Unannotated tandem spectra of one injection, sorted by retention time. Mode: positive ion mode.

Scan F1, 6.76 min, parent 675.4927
149.087 82
191.067 126
203.031 102
203.119 93
235.131 76
251.131 999
252.133 163
269.140 525
270.143 309
287.156 277
288.161 78
289.152 110
320.229 85
337.233 274
338.241 140
339.194 160
341.203 137
342.228 78
343.218 85
351.218 91
354.236 81
359.217 512
360.221 166
361.237 161
362.230 107
363.259 148
441.216 97
463.309 821
464.309 270
465.312 114
481.318 366
482.331 151
583.321 81
612.362 78
668.653 76
673.434 111

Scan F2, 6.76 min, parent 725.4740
127.842 38
189.140 37
223.121 35
227.127 50
243.125 34
257.148 999
258.152 209
259.151 49
269.143 36
277.053 37
277.239 35
361.228 55
366.205 35
371.151 34
385.233 35
386.306 83
387.221 48
387.308 46
392.252 127
392.298 41
393.256 53
394.260 38
406.285 33
407.213 59
411.216 49
419.175 35
421.288 34
469.271 33
491.315 91
493.125 42
551.274 34
657.319 35
721.352 35
723.452 36
723.505 71
725.467 716

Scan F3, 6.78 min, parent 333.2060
91.062 197
93.073 226
120.052 165
121.065 592
121.106 157
138.092 596
139.094 165
149.090 157
161.130 165
167.070 173
169.033 157
184.167 157
189.162 157
205.120 169
206.089 185
206.124 197
207.098 302
207.132 189
212.190 173
217.198 173
231.136 173
232.143 576
234.153 218
246.161 161
250.035 181
251.139 415
257.151 274
264.136 181
269.143 226
273.147 677
274.147 347
275.157 161
287.161 810
288.167 193
311.136 169
333.203 999

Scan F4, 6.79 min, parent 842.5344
120.055 51
156.101 47
178.097 53
251.106 59
285.243 47
300.160 62
301.202 51
339.248 52
375.299 51
377.230 55
413.745 51
422.294 49
465.206 62
467.223 65
491.302 46
497.338 46
532.314 76
562.306 47
583.322 53
626.848 74
629.393 101
630.396 57
634.365 52
677.665 53
724.368 59
725.633 59
731.370 47
746.429 353
747.436 276
766.709 52
771.474 65
772.490 98
777.555 51
826.550 58
839.475 75
842.524 999

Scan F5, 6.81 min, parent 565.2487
95.088 45
177.108 45
181.060 38
217.036 43
230.102 36
239.093 43
252.132 47
257.115 59
257.147 39
274.182 37
310.162 55
313.184 53
333.655 41
355.185 52
371.242 39
465.279 38
477.235 58
477.795 40
480.276 37
493.214 73
494.224 45
500.182 36
509.258 36
521.214 88
522.223 177
523.231 75
532.258 38
536.234 93
537.248 77
548.226 39
549.288 48
550.219 195
551.224 75
562.391 39
563.382 47
565.246 999

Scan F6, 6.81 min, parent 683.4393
145.100 38
151.072 35
153.129 51
160.080 42
201.110 40
226.089 41
284.222 39
285.240 36
315.198 35
341.207 57
348.761 35
349.186 53
350.160 35
354.240 66
363.255 41
371.156 56
374.301 132
375.203 40
375.308 35
376.279 56
378.239 36
386.307 47
387.296 35
409.292 51
415.203 51
415.690 38
427.278 43
483.152 35
487.322 36
491.258 35
612.091 36
663.429 43
664.317 36
665.250 36
668.041 36
683.433 999

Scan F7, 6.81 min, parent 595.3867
95.098 46
133.015 39
155.111 34
172.056 41
187.074 35
200.098 34
208.171 35
214.114 34
222.159 32
231.063 44
257.143 55
267.162 37
273.165 38
279.194 39
315.163 39
315.195 56
318.209 34
319.218 34
329.202 36
341.196 70
342.058 33
359.212 33
361.241 35
377.175 33
386.067 37
413.312 36
421.861 33
477.216 45
489.019 36
493.200 34
509.269 70
575.421 33
591.406 35
593.322 34
593.482 33
595.381 999

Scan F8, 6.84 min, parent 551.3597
199.086 40
282.265 38
303.140 35
304.159 47
339.163 38
341.208 54
354.249 40
364.170 35
369.132 52
374.659 38
382.185 36
382.259 47
382.306 40
393.213 36
398.187 38
455.291 36
457.306 37
463.314 44
464.120 41
465.209 40
465.242 75
466.244 57
476.216 35
479.262 41
480.277 37
486.131 39
507.239 48
508.238 53
513.206 44
525.241 61
526.232 39
528.988 43
531.252 40
534.316 37
549.239 66
551.353 999

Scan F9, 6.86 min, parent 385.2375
99.988 15
169.094 15
170.062 16
173.094 16
176.100 16
178.092 20
194.160 15
202.133 14
211.096 16
213.128 18
218.127 20
251.870 16
257.139 19
258.992 15
259.129 23
272.169 17
276.223 14
292.921 16
298.148 15
299.165 16
303.683 15
304.079 17
309.204 32
311.337 15
319.221 21
321.298 15
325.690 17
340.253 14
342.666 17
353.254 17
364.288 15
365.950 16
381.684 15
382.259 22
383.227 19
385.235 999

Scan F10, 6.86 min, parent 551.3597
113.061 31
121.062 36
156.066 29
174.072 27
186.080 60
199.125 35
201.071 34
204.016 28
204.042 36
206.160 28
213.104 35
239.175 29
242.170 30
243.115 32
251.131 27
287.140 28
337.231 28
405.170 28
409.243 37
419.191 32
424.242 33
425.195 29
425.228 30
428.320 28
465.249 46
487.792 27
509.484 28
513.377 34
514.333 29
517.235 30
531.404 28
544.333 33
548.049 34
549.254 49
549.392 30
551.355 999

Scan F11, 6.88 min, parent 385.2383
96.080 31
117.066 30
119.087 31
157.105 33
159.120 30
174.053 29
179.071 32
181.159 29
202.997 31
213.124 55
218.133 61
219.096 46
234.120 30
255.124 33
271.106 46
273.186 50
285.186 38
310.141 32
320.294 38
328.148 37
329.232 28
340.114 29
343.160 40
345.268 29
353.134 30
359.185 31
363.707 31
365.204 37
367.224 37
379.320 39
380.759 30
382.268 40
382.353 29
382.735 31
383.229 35
385.235 999

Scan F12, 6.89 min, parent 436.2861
123.120 77
137.030 89
145.102 76
185.078 132
198.089 155
199.091 121
212.063 72
212.107 157
213.116 85
228.096 79
255.045 74
268.172 96
287.139 72
300.180 111
308.200 230
325.123 100
337.226 83
341.201 74
348.229 208
348.727 81
349.237 999
350.238 117
351.703 181
357.132 96
360.222 85
366.240 221
378.231 72
379.246 106
390.239 125
392.243 72
393.243 140
418.259 72
419.269 125
434.209 91
434.291 83
434.342 91

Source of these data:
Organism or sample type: Cyanobacteria
Mass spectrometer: maXis
Preparation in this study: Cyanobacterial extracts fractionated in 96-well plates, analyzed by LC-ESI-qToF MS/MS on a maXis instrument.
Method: LC-ESI-qToF MS/MS, maXis
Dataset: Cyanobacteria
Accession: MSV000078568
